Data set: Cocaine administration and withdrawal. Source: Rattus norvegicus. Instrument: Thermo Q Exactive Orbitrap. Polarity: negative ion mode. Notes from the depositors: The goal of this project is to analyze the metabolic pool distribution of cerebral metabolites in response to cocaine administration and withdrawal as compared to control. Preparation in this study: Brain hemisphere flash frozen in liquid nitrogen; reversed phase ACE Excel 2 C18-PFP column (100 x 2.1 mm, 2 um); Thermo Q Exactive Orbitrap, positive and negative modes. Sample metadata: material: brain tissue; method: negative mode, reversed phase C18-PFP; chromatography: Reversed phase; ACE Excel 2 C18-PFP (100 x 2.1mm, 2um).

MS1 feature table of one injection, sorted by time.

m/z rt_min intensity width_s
133.0 0.59 4.4e5 3
147.0 0.59 1.8e6 3
129.0 0.59 3.4e5 3
259.1 0.59 1.5e5 3
115.0 0.59 1.4e5 3
356.9 0.59 1.4e5 2
464.6 0.59 1.2e5 2
343.0 0.59 1.1e5 2
488.6 0.59 1.1e5 2
117.1 0.59 9.9e4 2
103.0 0.59 8.8e4 3
454.7 0.59 8.2e4 2
96.9 0.60 1.1e6 2
171.0 0.60 6.6e5 2
292.9 0.60 6.2e5 2
269.0 0.60 6.1e5 2
366.8 0.60 4.4e5 2
390.7 0.60 2.9e5 2
495.6 0.60 1.0e5 3
177.0 0.60 8.3e4 2
244.9 0.60 7.8e4 2
472.0 0.60 5.5e4 2
300.1 0.61 2.1e5 2
397.9 0.61 1.7e5 2
174.1 0.61 6.4e4 2
528.6 0.61 6.3e4 2
244.0 0.61 2.1e5 2
386.9 0.61 8.5e4 2
504.8 0.61 5.9e4 2
333.1 0.62 2.2e6 2
146.0 0.62 1.7e6 2
258.1 0.62 2.4e5 2
102.0 0.62 1.7e5 2
289.1 0.62 1.4e5 2
132.1 0.62 1.4e5 2
128.0 0.62 9.1e4 2
666.9 0.62 6.9e4 2
140.0 0.62 6.1e4 2
218.1 0.62 5.5e4 2
399.1 0.63 7.5e4 4
